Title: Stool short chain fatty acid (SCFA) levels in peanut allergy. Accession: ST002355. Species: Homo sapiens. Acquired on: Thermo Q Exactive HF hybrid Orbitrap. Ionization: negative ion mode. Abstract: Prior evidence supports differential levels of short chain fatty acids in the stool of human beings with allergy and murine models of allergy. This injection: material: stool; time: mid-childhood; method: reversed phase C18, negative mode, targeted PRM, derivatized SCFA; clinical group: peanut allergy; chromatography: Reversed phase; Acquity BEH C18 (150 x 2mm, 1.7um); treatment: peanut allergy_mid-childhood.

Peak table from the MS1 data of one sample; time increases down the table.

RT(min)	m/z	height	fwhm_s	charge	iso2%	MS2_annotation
6.95	322.0661	4.2e4	3	-	-
6.95	244.0496	4.4e5	4	-	-
6.95	420.9835	3.2e4	4	-	-
6.97	197.0757	5.8e4	13	-	-
6.97	271.0689	1.8e5	4	1	-
6.97	180.9230	5.0e4	5	-	-
6.97	304.9638	3.8e4	3	-	-
6.98	170.9437	7.8e4	71	-	-
6.98	226.9973	4.8e4	4	-	-
7.00	316.0943	1.2e5	3	1	-
7.06	197.0757	4.5e4	7	-	-
7.07	226.9974	4.7e4	3	-	-
7.07	442.1490	6.0e4	3	1	-
7.08	180.9231	5.9e4	11	-	-
7.09	319.0802	4.0e4	3	1	-
7.11	178.9485	6.0e4	12	-	-
7.18	226.9974	4.8e4	10	-	-
7.18	180.9231	5.5e4	11	-	-
7.20	341.0896	2.4e5	3	1	-
7.25	178.9485	5.8e4	1	-	-
7.27	178.9485	6.1e4	20	-	-
7.29	205.9357	4.8e4	11	-	-
7.30	226.9974	4.7e4	3	-	-
7.32	266.0786	2.3e6	4	1	-
7.32	302.0554	1.6e5	4	1	36
7.32	334.0663	5.8e4	4	-	-
7.32	380.0718	3.6e4	4	1	-
7.32	234.0522	7.8e5	4	1	-
7.32	329.0745	2.7e5	4	1	-
7.33	362.9696	5.6e4	4	-	-
7.33	364.9672	3.9e4	4	-	-
7.34	260.0446	2.0e5	2	1	-
7.34	306.0502	1.1e5	3	1	-
7.34	300.0743	4.4e4	3	1	-
7.39	359.1408	9.3e4	4	1	-
7.39	296.1448	4.0e5	4	1	-
7.39	332.1216	4.4e4	4	1	30
7.40	272.0352	2.7e5	3	1	4
7.44	226.9974	4.6e4	14	-	-
7.45	215.8684	3.4e4	63	-	-
7.46	180.9231	4.8e4	9	-	-
7.47	210.0518	5.3e4	3	-	-
7.49	321.1923	4.5e4	16	1	-
7.50	181.9760	4.3e4	31	-	-
7.53	286.0838	4.0e4	3	1	-
7.55	445.1235	3.4e4	3	1	-
7.56	203.1478	4.1e4	3	1	-
7.58	205.9357	4.7e4	13	-	-
7.60	226.9974	4.8e4	10	-	-
7.65	220.0727	5.1e4	3	-	-
7.70	197.9629	6.6e4	74	-	-
7.74	205.9357	4.6e4	18	-	-
7.75	220.0727	1.3e5	4	1	-
7.75	213.1040	4.6e4	18	-	-
7.76	226.9974	4.2e4	3	-	-
7.78	181.9760	4.2e4	11	-	-
7.79	265.9262	2.3e5	4	1	15
7.82	284.0715	1.8e5	3	1	5
7.82	302.1825	1.1e5	3	1	-
7.83	252.0992	4.3e5	3	1	-
7.84	315.0953	4.3e4	3	1	-
7.87	201.1130	5.3e4	10	1	-
7.87	280.0943	8.6e4	3	1	-
7.87	296.1084	6.0e4	3	1	-
7.88	250.1027	7.3e4	3	1	-
7.90	247.0839	3.3e4	3	-	-
7.94	286.0839	2.4e5	3	1	-
7.94	192.9285	1.3e5	74	1	-
7.94	332.0895	8.6e4	3	1	-
7.94	349.0797	5.4e4	3	1	-
7.94	354.0715	3.3e4	3	1	-
7.96	226.9974	4.7e4	2	-	-
8.02	300.0994	3.3e4	3	-	-
8.03	228.1256	8.0e4	4	-	-
8.03	340.1039	5.2e4	6	-	-
8.05	224.1012	4.5e5	2	-	-
8.05	339.1006	3.2e5	5	-	-
8.05	178.9773	1.1e5	85	-	-
8.05	294.0986	7.8e4	4	-	-
8.05	360.0017	6.6e4	6	-	-
8.05	436.0226	4.6e4	4	-	-
8.05	304.1439	4.1e4	4	-	-
8.05	182.1009	4.0e4	4	-	-
8.05	271.1132	1.2e6	4	1	-
8.05	487.1995	4.6e5	4	1	31
8.05	321.9983	1.4e5	14	-	-
8.05	262.0817	1.0e5	4	-	-
8.05	323.0750	6.1e4	4	-	-
8.05	309.1401	4.8e4	5	-	-
8.05	181.9760	4.8e4	10	-	-
8.05	307.0319	4.7e4	6	-	-
8.05	289.1004	3.6e4	4	-	-
8.06	288.1034	1.6e6	5	1	-
8.06	451.2227	1.6e6	3	1	3
8.06	226.1046	1.3e6	4	1	7
8.06	315.1396	1.2e5	4	-	-
8.06	327.0330	1.1e5	4	-	-
8.06	313.1240	5.6e4	4	-	-
8.06	225.1071	1.4e8	4	1	1
8.06	261.0843	8.5e6	4	1	31
8.06	293.0952	6.3e5	4	-	-
8.06	224.1012	5.7e5	2	-	-
8.06	438.0179	4.0e5	4	1	-
8.06	370.0302	3.2e5	4	-	-
8.06	323.9961	9.3e4	15	-	-
8.06	325.0326	5.0e4	4	-	-
8.06	325.0042	4.7e4	4	-	-
8.06	221.8061	4.5e4	2	-	-
8.06	329.0284	4.4e4	4	-	-
8.06	459.1586	4.3e4	4	-	-
8.06	325.9936	4.3e4	2	-	-
8.06	246.9367	3.8e4	5	-	-
8.06	301.1236	3.4e4	5	-	-
8.07	206.9726	1.1e5	75	-	-
8.07	260.0779	4.2e4	5	-	-
8.08	178.9485	7.4e4	73	-	-
8.09	222.0887	7.3e5	4	-	-
8.09	296.1448	8.1e4	3	1	-
8.10	258.0654	5.1e4	3	-	-
8.11	226.9972	4.2e4	16	-	-
8.14	229.1321	3.0e5	4	1	-
8.15	254.0607	9.6e4	4	-	-
8.15	170.9436	7.7e4	5	-	-
8.15	205.9357	5.2e4	19	-	-
8.15	349.9726	4.2e4	6	-	-
8.15	181.9760	4.3e4	10	-	-
8.16	329.0283	4.2e4	5	-	-
8.16	325.0326	3.9e4	5	-	-
8.16	339.1005	3.1e5	6	1	-
8.16	262.0818	8.0e4	5	-	-
8.16	361.0828	4.0e4	4	-	-
8.16	224.2132	4.0e4	5	-	-
8.16	436.0226	3.8e4	5	-	-
8.17	451.2226	1.5e6	3	1	3
8.17	271.1132	1.4e6	4	1	-
8.17	226.1045	1.0e6	4	1	7
8.17	487.1994	3.5e5	4	1	38
8.17	371.0385	3.9e4	4	-	-
8.17	301.1237	3.8e4	4	-	-
8.18	225.1071	1.1e8	5	1	1
8.18	261.0842	6.6e6	5	1	32
8.18	293.0952	5.3e5	5	1	-
8.18	438.0179	4.0e5	5	1	-
8.18	370.0302	3.6e5	4	1	-
8.18	323.0062	6.6e4	5	-	-
8.18	323.0751	5.7e4	4	-	-
8.18	313.1239	5.0e4	4	-	-
8.18	311.9350	3.6e4	8	-	-
8.19	288.1033	1.5e6	5	1	-
8.19	315.1396	1.0e5	5	-	-
8.19	152.0458	5.2e4	3	-	-
8.19	368.0349	3.3e4	4	-	-
8.19	355.0659	3.2e4	4	-	-
8.19	448.2038	2.0e5	3	1	-
8.19	327.0330	1.1e5	5	-	-
8.19	360.0016	6.8e4	5	-	-
8.19	305.0339	4.8e4	5	-	-
8.19	182.1009	4.3e4	4	-	-
8.19	325.0040	4.1e4	6	-	-
8.19	459.1586	4.0e4	5	-	-
8.20	224.1011	3.3e5	4	-	-
8.20	403.1014	2.1e5	2	1	-
8.21	222.0886	1.2e7	4	1	1	C10H12N3O3-
8.21	223.0858	1.2e5	4	-	-
8.21	268.0942	1.1e5	4	-	-
8.21	290.0763	5.3e4	5	-	-
8.21	434.9990	4.9e4	4	-	-
8.21	235.9444	3.2e4	70	-	-
8.21	258.0654	7.0e5	4	1	34
8.21	367.0113	4.7e4	4	-	-
8.22	285.0844	1.9e5	4	-	-
8.22	458.1439	1.1e5	3	1	-
8.22	484.1806	5.2e4	4	1	-
8.22	336.0819	4.3e4	4	-	-
8.22	192.9285	1.2e5	6	-	-
8.23	330.1101	1.8e5	3	-	-
8.27	190.9281	2.2e5	61	1	-
8.27	322.1605	3.2e4	4	-	-
8.30	181.9760	4.1e4	6	-	-
8.30	215.8684	3.8e4	58	-	-
8.30	325.0948	1.7e5	3	1	-
8.30	226.9973	4.5e4	23	-	-
8.34	463.1231	8.6e4	3	1	-
8.39	316.1981	2.4e5	3	1	-
8.39	379.1941	5.3e4	3	1	-
8.40	205.9357	4.1e4	9	-	-
8.43	417.1174	3.5e5	3	1	2
8.46	181.9760	3.9e4	3	-	-
8.47	368.0869	3.2e4	3	1	-
8.48	300.0994	3.1e5	3	1	-
8.48	346.1050	2.3e5	3	1	-
8.48	363.0954	1.4e5	3	1	-
8.48	336.0763	6.9e4	3	1	33
8.51	307.1417	3.8e4	3	1	-
8.55	205.9356	4.1e4	8	-	-
8.57	349.9380	4.1e4	62	-	-
8.58	197.9629	6.0e4	54	-	-
8.58	170.9437	6.7e4	64	1	-
8.58	463.1229	5.3e4	4	1	-
8.61	205.9357	4.5e4	31	-	-
